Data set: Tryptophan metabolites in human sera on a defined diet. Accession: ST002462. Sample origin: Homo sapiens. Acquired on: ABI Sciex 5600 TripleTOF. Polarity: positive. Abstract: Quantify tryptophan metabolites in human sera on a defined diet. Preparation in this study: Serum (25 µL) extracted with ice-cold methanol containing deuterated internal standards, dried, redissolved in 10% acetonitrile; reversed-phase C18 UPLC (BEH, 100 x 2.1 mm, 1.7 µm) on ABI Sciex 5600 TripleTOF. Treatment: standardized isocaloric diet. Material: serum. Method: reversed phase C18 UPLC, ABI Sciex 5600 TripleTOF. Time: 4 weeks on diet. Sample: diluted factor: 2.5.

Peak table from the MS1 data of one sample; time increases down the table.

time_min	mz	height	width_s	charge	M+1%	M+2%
10.35	334.276	2.7e2	21	-	-	-
10.35	157.983	2.4e2	18	-	-	-
10.35	274.204	2.1e2	9	-	-	-
10.35	221.139	1.6e2	30	-	-	-
10.35	144.079	1.6e2	28	-	-	-
10.35	341.199	1.5e2	7	-	-	-
10.35	243.913	1.5e2	21	-	-	-
10.35	102.099	1.3e2	16	-	-	-
10.35	181.142	9.7e1	28	-	-	-
10.35	179.089	8.2e1	37	-	-	-
10.35	186.004	7.5e1	16	-	-	-
10.39	129.066	5.5e2	14	-	-	-
10.39	253.171	3.5e2	18	-	-	-
10.39	197.139	3.4e2	12	-	-	-
10.39	223.157	2.4e2	64	-	-	-
10.39	56.053	2.4e2	21	-	-	-
10.39	293.171	2.1e2	32	-	-	-
10.39	101.068	1.9e2	16	-	-	-
10.39	111.054	1.9e2	9	-	-	-
10.39	70.996	1.3e2	30	-	-	-
10.39	241.134	1.0e2	25	-	-	-
10.39	285.206	9.2e1	23	-	-	-
10.39	100.084	8.4e1	41	-	-	-
10.39	165.108	8.1e1	21	-	-	-
10.39	116.984	8.1e1	30	-	-	-
10.39	140.001	7.2e1	30	-	-	-
10.39	167.089	7.1e1	23	-	-	-
10.43	213.169	7.8e2	16	-	-	-
10.43	179.162	6.4e2	11	-	-	-
10.43	95.094	2.5e2	11	-	-	-
10.43	123.091	1.8e2	18	-	-	-
10.43	144.011	1.1e2	18	-	-	-
10.43	107.960	9.9e1	11	-	-	-
10.47	80.055	5.0e2	18	-	-	-
10.47	161.149	4.1e2	11	-	-	-
10.47	350.274	3.2e2	51	-	-	-
10.47	247.162	2.4e2	18	-	-	-
10.47	293.206	9.7e1	23	-	-	-
10.47	67.032	9.1e1	39	-	-	-
10.47	351.347	8.3e1	28	-	-	-
10.50	61.043	5.4e2	21	-	-	-
10.50	227.191	4.4e2	9	-	-	-
10.50	93.077	1.4e2	18	-	-	-
10.54	158.134	6.2e1	16	-	-	-
10.58	297.241	7.5e2	7	-	-	-
10.58	417.299	4.7e2	18	-	-	-
10.58	413.319	2.5e2	25	-	-	-
10.58	194.138	1.9e2	99	-	-	-
10.58	234.118	1.8e2	30	-	-	-
10.58	353.360	1.7e2	23	-	-	-
10.58	187.079	1.4e2	21	-	-	-
10.58	294.276	1.2e2	16	-	-	-
10.58	311.181	1.0e2	18	-	-	-
10.58	381.326	9.3e1	21	-	-	-
10.58	395.377	9.1e1	34	-	-	-
10.58	172.011	7.4e1	18	-	-	-
10.58	193.103	6.5e1	18	-	-	-
10.62	279.190	3.9e2	30	-	-	-
10.62	193.144	2.8e2	9	-	-	-
10.62	153.143	2.3e2	9	-	-	-
10.62	239.118	2.2e2	30	-	-	-
10.62	307.190	2.0e2	14	-	-	-
10.62	393.270	1.8e2	9	-	-	-
10.62	291.192	1.7e2	28	-	-	-
10.62	393.344	1.7e2	28	-	-	-
10.62	123.066	1.7e2	18	-	-	-
10.62	359.251	1.6e2	28	-	-	-
10.62	125.996	1.4e2	12	-	-	-
10.62	147.130	1.4e2	12	-	-	-
10.62	137.109	1.3e2	32	-	-	-
10.62	309.242	1.2e2	28	-	-	-
10.62	337.200	1.1e2	16	-	-	-
10.62	183.155	9.5e1	18	-	-	-
10.62	223.193	8.7e1	12	-	-	-
10.62	144.116	7.3e1	25	-	-	-
10.70	321.205	5.7e2	14	-	-	-
10.70	339.304	2.1e2	16	-	-	-
10.70	277.174	1.4e2	14	-	-	-
10.70	269.166	1.3e2	16	-	-	-
10.70	258.918	1.1e2	39	-	-	-
10.70	245.109	1.0e2	21	-	-	-
10.70	239.264	9.8e1	28	-	-	-
10.70	167.124	7.5e1	16	-	-	-
10.70	225.985	7.2e1	16	-	-	-
10.73	303.231	7.7e2	14	-	-	-
10.73	248.190	2.6e2	18	-	-	-
10.73	302.178	1.4e2	21	-	-	-
10.73	200.095	9.3e1	37	-	-	-
10.77	259.215	1.9e2	16	-	-	-
10.81	153.105	5.1e2	11	-	-	-
10.81	107.094	4.9e2	9	-	-	-
10.81	135.092	4.2e2	9	-	-	-
10.81	143.120	3.8e2	9	-	-	-
10.81	203.163	7.1e1	14	-	-	-
10.85	353.236	5.7e2	14	-	-	-
10.85	343.253	3.3e2	14	-	-	-
10.85	325.240	1.8e2	21	-	-	-
10.85	308.247	1.7e2	34	-	-	-
10.85	265.212	1.1e2	23	-	-	-
10.89	331.250	1.7e2	16	-	-	-
